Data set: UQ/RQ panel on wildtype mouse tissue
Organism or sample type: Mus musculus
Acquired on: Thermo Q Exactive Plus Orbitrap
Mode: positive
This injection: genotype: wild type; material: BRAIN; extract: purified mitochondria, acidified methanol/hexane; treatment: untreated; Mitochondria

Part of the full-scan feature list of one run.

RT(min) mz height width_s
2.64 846.535 5.6e4 2
2.64 857.587 1.4e5 6
2.64 892.487 6.1e4 1
2.64 654.550 4.3e4 7
2.64 813.672 1.3e5 1
2.64 918.536 6.4e4 7
2.64 772.555 1.5e5 3
2.64 845.534 8.9e4 26
2.65 854.570 1.4e5 6
2.65 767.050 5.0e4 1
2.65 868.524 4.5e4 1
2.65 767.551 1.1e5 69
2.65 797.581 1.0e5 3
2.65 851.552 6.3e4 2
2.65 903.569 7.3e4 31
2.65 849.551 6.6e4 9
2.65 761.039 6.1e4 4
2.65 803.556 5.5e4 6
2.65 892.509 5.3e4 1
2.65 619.501 4.8e4 3
2.65 762.217 4.0e4 5
2.65 850.561 1.3e5 18
2.65 761.122 4.4e4 4
2.66 734.352 1.1e5 31
2.66 863.520 6.6e4 3
2.66 814.683 1.2e5 4
2.66 721.573 8.0e4 2
2.66 818.549 6.5e4 1
2.66 818.034 4.7e4 2
2.66 654.556 4.2e4 1
2.66 735.846 6.6e4 2
2.66 654.549 4.6e4 6
2.67 780.055 7.0e4 5
2.67 832.244 5.6e4 88
2.67 788.048 4.9e4 3
2.67 912.555 5.0e4 2
2.67 861.495 9.9e4 2
2.67 863.535 6.8e4 2
2.67 922.723 5.8e4 5
2.67 797.581 1.0e5 1
2.67 735.782 4.3e4 1
2.68 855.566 9.4e4 7
2.68 875.727 6.2e4 24
2.68 761.958 4.4e4 2
2.68 848.558 9.8e4 5
2.68 822.553 7.5e4 4
2.68 892.486 6.5e4 3
2.68 762.878 4.4e4 5
2.68 861.520 7.4e4 2
2.68 891.467 6.5e4 3
2.68 900.561 6.1e4 11
2.69 816.557 6.0e4 1
2.69 766.559 1.3e5 1
2.69 906.595 1.1e5 1
2.69 818.035 4.4e4 6
2.70 759.584 1.4e5 1
2.70 881.501 8.3e4 1
2.70 821.583 6.5e4 6
2.70 735.846 6.4e4 1
2.70 906.623 1.2e5 1
2.70 864.554 5.1e4 0
2.70 878.537 5.9e4 4
2.71 881.512 7.6e4 1
2.71 906.598 1.0e5 1
2.71 893.467 6.6e4 10
2.71 848.554 1.0e5 3
2.71 890.442 1.1e5 3
2.71 816.549 6.3e4 1
2.71 925.511 5.0e4 2
2.71 912.567 4.1e4 2
2.72 907.516 6.4e4 2
2.72 892.472 5.8e4 2
2.72 901.564 4.4e4 1
2.72 863.527 5.7e4 3
2.73 797.595 1.0e5 1
2.73 878.552 6.2e4 1
2.73 773.555 5.0e4 2
2.73 854.574 9.7e4 2
2.73 889.581 9.6e4 11
2.73 891.470 6.3e4 2
2.73 912.554 5.1e4 1
2.73 761.957 4.7e4 1
2.73 864.536 4.9e4 1
2.73 908.525 4.1e4 2
2.74 818.544 6.9e4 2
2.74 892.477 6.1e4 5
2.74 802.558 6.3e4 3
2.74 735.847 5.6e4 2
2.75 773.550 4.7e4 2
2.75 906.599 1.0e5 3
2.75 759.577 1.3e5 2
2.75 846.533 4.8e4 6
2.75 772.578 1.5e5 12
2.75 862.531 8.6e4 10
2.75 849.549 5.8e4 3
2.76 854.570 9.6e4 2
2.76 816.555 7.3e4 10
2.76 759.590 1.5e5 2
2.76 890.468 9.1e4 2
2.76 612.541 4.1e4 4
2.76 750.540 1.6e5 50
2.76 733.602 1.5e5 1
2.76 814.668 1.1e5 4
2.76 820.588 1.1e5 11
2.76 868.533 4.2e4 3
2.77 907.516 6.8e4 5
2.77 886.544 1.1e5 17
2.77 850.556 9.3e4 1
2.77 906.478 4.9e4 7
2.77 851.538 4.3e4 1
2.77 818.550 5.5e4 1
2.78 760.957 9.1e4 1
2.78 733.620 1.6e5 3
2.78 818.537 8.0e4 1
2.79 890.469 8.8e4 1
2.79 892.491 5.5e4 2
2.80 759.576 1.3e5 1
2.80 906.630 9.5e4 1
2.80 733.600 1.5e5 2
2.80 874.708 9.1e4 1
2.80 606.553 7.5e4 37
2.80 761.039 5.8e4 6
2.80 818.035 4.6e4 1
2.80 821.581 6.7e4 4
2.80 908.522 4.5e4 2
2.81 833.241 4.1e4 5
2.81 861.500 9.2e4 4
2.81 903.570 7.0e4 5
2.82 751.546 8.2e4 7
2.82 773.555 4.3e4 1
2.82 654.547 4.1e4 5
2.82 733.619 1.5e5 1
2.82 772.564 1.2e5 1
2.82 735.846 5.5e4 1
2.82 823.545 4.5e4 9
2.83 890.442 9.3e4 1
2.83 749.588 7.9e4 5
2.83 818.543 6.2e4 2
2.83 882.497 4.4e4 1
2.83 814.667 1.1e5 1
2.83 892.487 5.1e4 1
2.83 908.521 4.5e4 3
2.83 851.537 5.6e4 3
2.83 821.584 4.6e4 1
2.84 864.516 4.3e4 2
2.84 726.543 4.1e4 5
2.84 861.515 6.4e4 1
2.84 863.525 6.0e4 6
2.84 846.538 4.6e4 1
2.84 765.610 5.2e4 6
2.84 817.705 5.8e4 1
2.85 733.618 1.6e5 1
2.85 906.599 1.1e5 6
2.85 907.512 6.4e4 4
2.85 773.552 5.1e4 1
2.85 848.558 9.9e4 10
2.85 891.472 5.9e4 9
2.85 772.074 5.0e4 7
2.85 850.561 1.3e5 5
2.85 878.541 6.2e4 7
2.85 820.596 9.6e4 1
2.85 821.575 5.4e4 5
2.85 759.575 1.5e5 5
2.85 814.683 1.1e5 1
2.85 890.444 1.1e5 1
2.85 735.846 6.5e4 1
2.86 733.606 1.6e5 1
2.86 862.529 1.0e5 2
2.86 818.036 5.0e4 1
2.86 833.244 4.6e4 4
2.86 880.503 1.4e5 99
2.86 749.587 6.9e4 2
2.86 735.303 5.4e4 9
2.86 799.538 1.5e5 43
2.86 874.723 1.1e5 1
2.86 818.045 5.1e4 1
2.86 802.557 7.0e4 24
2.86 637.557 4.8e4 9
2.87 861.517 6.6e4 2
2.87 765.611 5.3e4 3
2.87 846.530 4.3e4 1
2.87 857.581 8.8e4 5
2.87 831.561 5.8e4 6
2.87 740.525 5.7e4 15
2.87 772.574 1.3e5 1
2.87 762.878 4.3e4 1
2.87 941.485 4.1e4 3
2.87 890.467 8.3e4 3
2.88 906.624 1.2e5 7
2.88 861.498 9.7e4 5
2.88 818.551 6.4e4 3
2.88 863.537 5.6e4 1
2.88 842.573 8.6e4 8
2.88 912.543 5.4e4 1
2.88 818.035 6.2e4 2
2.88 773.553 6.2e4 3
2.89 814.686 1.0e5 2
2.89 849.550 5.5e4 8
2.89 820.596 9.8e4 1
2.89 862.542 6.5e4 1
2.89 878.545 5.7e4 1
2.89 900.558 5.7e4 26
2.89 912.557 5.0e4 2
2.89 890.442 1.0e5 1
2.89 863.524 5.0e4 1
2.89 906.477 4.1e4 1
2.90 857.591 1.0e5 2
2.90 862.529 8.5e4 1
2.90 735.846 5.9e4 1
2.90 851.545 5.7e4 6
2.90 762.878 4.5e4 5
2.90 845.532 1.0e5 72
2.90 848.557 9.4e4 9
2.90 749.582 7.2e4 1
2.90 922.724 5.0e4 3
2.91 759.586 1.4e5 1
2.91 857.579 7.5e4 5
2.91 907.507 5.0e4 1
2.91 824.621 5.7e4 1
2.91 889.571 6.7e4 2
2.91 861.522 6.6e4 1
2.91 868.527 4.0e4 1
2.92 850.558 1.1e5 6
2.92 724.524 8.2e4 36
2.92 878.539 6.7e4 40
2.92 795.062 4.2e4 1
2.92 890.442 1.1e5 1
2.92 846.533 5.3e4 1
2.92 772.074 4.4e4 28
2.92 862.525 8.7e4 2
2.92 912.551 5.3e4 1
2.93 886.542 8.9e4 2
2.93 818.546 7.1e4 1
2.93 874.721 9.0e4 11
2.93 751.540 7.6e4 1
2.93 721.578 6.4e4 4
2.93 821.582 6.1e4 2
2.93 749.586 6.4e4 1
2.93 816.555 5.4e4 5
2.93 912.547 4.8e4 3
2.93 726.539 4.2e4 1
2.94 851.542 5.4e4 4
2.94 881.511 9.5e4 2
2.94 735.846 5.4e4 3
2.94 803.556 4.9e4 12
2.94 773.553 4.5e4 2
2.94 759.583 1.5e5 2
2.94 749.601 6.9e4 1
2.95 725.528 4.5e4 36
2.95 892.478 5.7e4 3
2.95 862.529 1.1e5 10
2.95 861.516 7.4e4 1
2.96 906.480 4.8e4 1
2.96 654.549 4.1e4 3
2.96 823.544 4.1e4 5
2.97 882.512 5.1e4 1
2.97 901.541 4.4e4 1
2.97 907.516 6.4e4 12
2.97 749.591 6.3e4 1
2.97 816.556 5.9e4 5
2.97 889.579 1.0e5 57
2.97 906.601 1.0e5 49
2.97 818.545 8.7e4 4
2.97 759.597 1.3e5 1
2.97 906.477 4.3e4 2
2.98 893.470 5.5e4 41
2.98 735.846 5.5e4 2
2.98 765.617 4.9e4 2
2.98 854.574 1.2e5 2
2.98 890.442 1.1e5 9
2.98 910.541 1.1e5 45
2.98 773.567 5.1e4 1
2.98 918.541 4.5e4 6
2.98 733.597 1.5e5 10
2.98 886.548 9.4e4 24
2.99 749.597 7.5e4 1
2.99 849.541 5.8e4 5
2.99 816.698 1.6e5 4
2.99 861.501 1.1e5 3
2.99 881.503 1.0e5 57
2.99 891.473 6.0e4 52
2.99 821.579 5.7e4 5
2.99 877.559 1.2e5 74
3.00 724.519 7.5e4 2
3.00 855.564 7.4e4 34
3.00 654.546 4.7e4 10
3.00 875.488 1.2e5 41
3.00 758.217 7.6e4 3
3.00 863.536 6.5e4 27
3.00 761.038 4.9e4 11
3.02 863.524 6.2e4 7
3.03 822.550 8.1e4 49
3.03 892.472 5.8e4 4
3.04 821.570 6.5e4 6
3.05 861.512 8.3e4 3
3.05 831.556 4.2e4 11
3.07 848.550 7.2e4 5
3.07 878.549 6.6e4 8
3.07 819.550 4.4e4 4
3.08 892.481 6.0e4 46
3.08 765.617 4.3e4 5
3.09 903.578 7.5e4 8
3.09 749.589 6.7e4 21
3.09 882.512 4.9e4 6
3.09 846.537 4.2e4 9
3.10 816.707 1.5e5 14
3.10 824.608 4.9e4 8
3.10 852.511 4.5e4 7
3.13 861.501 9.7e4 9
3.13 817.541 5.4e4 5
3.13 864.551 4.3e4 5
3.14 816.559 6.6e4 43
3.14 925.512 5.3e4 54
3.15 890.467 8.2e4 7
3.15 874.717 8.1e4 20
3.16 848.557 9.2e4 20
3.20 907.518 6.6e4 19
3.20 906.492 5.4e4 8
3.21 890.442 1.0e5 7
3.21 856.591 9.5e4 27
3.21 842.574 8.6e4 22
3.21 882.509 4.7e4 4
3.23 836.212 6.7e4 8
3.24 861.508 9.6e4 13
3.24 600.514 6.9e4 9
3.24 761.039 4.4e4 13
3.25 855.576 7.3e4 12
3.25 891.449 6.2e4 4
3.25 918.538 6.2e4 34
3.25 831.560 5.1e4 9
3.25 735.846 4.8e4 20
3.28 734.352 7.3e4 15
3.28 851.547 5.5e4 17
3.28 735.302 4.8e4 9
3.29 906.504 5.6e4 8
3.29 802.556 5.3e4 36
3.30 815.551 6.9e4 53
3.31 816.707 1.3e5 6
3.31 857.578 5.1e4 27
3.32 903.590 7.9e4 15
3.32 767.563 7.0e4 5
3.33 862.532 1.1e5 41
3.33 836.416 8.4e4 7
3.34 821.560 5.6e4 4
3.35 863.523 6.5e4 4
3.35 849.548 4.3e4 34
3.35 818.039 4.2e4 53
3.36 750.535 1.2e5 16
3.38 850.557 1.1e5 51
3.38 890.469 9.8e4 23
3.39 817.548 7.5e4 46
3.39 851.536 5.0e4 7
3.40 816.697 1.6e5 6
3.40 721.568 5.7e4 7
3.42 606.551 7.9e4 67
3.43 863.523 6.4e4 5
3.44 600.504 5.7e4 13
3.46 867.533 4.5e4 6
3.50 861.506 9.1e4 26
3.50 600.511 6.4e4 3
3.50 870.543 4.3e4 21
3.52 886.547 9.5e4 34
3.53 824.559 5.1e4 12
3.54 816.708 1.6e5 2
3.54 842.570 8.7e4 34
3.54 801.554 4.7e4 11
3.54 765.613 4.6e4 13
3.54 912.551 4.4e4 13
3.55 664.455 5.7e4 5
3.55 749.591 5.7e4 12
3.56 863.536 7.1e4 8
3.56 822.558 6.8e4 3
3.56 600.503 5.3e4 4
3.58 906.629 8.6e4 4
3.59 941.483 4.0e4 5
3.60 833.244 4.7e4 52
3.62 848.554 8.1e4 29
3.63 767.556 8.0e4 33
3.64 881.507 9.8e4 29
3.64 819.569 8.2e4 16
3.64 851.540 5.1e4 22
3.65 758.221 8.4e4 40
3.65 874.726 7.6e4 6
3.65 721.575 7.0e4 42
3.65 908.522 5.1e4 32
3.66 867.531 4.3e4 15
3.67 821.577 6.2e4 4
3.67 724.527 5.9e4 27
3.67 878.540 5.7e4 15
3.68 822.548 6.9e4 9
3.68 734.352 6.8e4 13
3.68 600.507 6.3e4 19
3.69 875.490 1.0e5 30
3.70 902.566 1.5e5 93
3.70 750.534 1.1e5 10
3.74 863.528 7.0e4 8
3.74 758.219 6.8e4 12
3.74 906.503 5.6e4 2
3.74 894.470 4.0e4 4
3.77 663.451 8.6e4 56
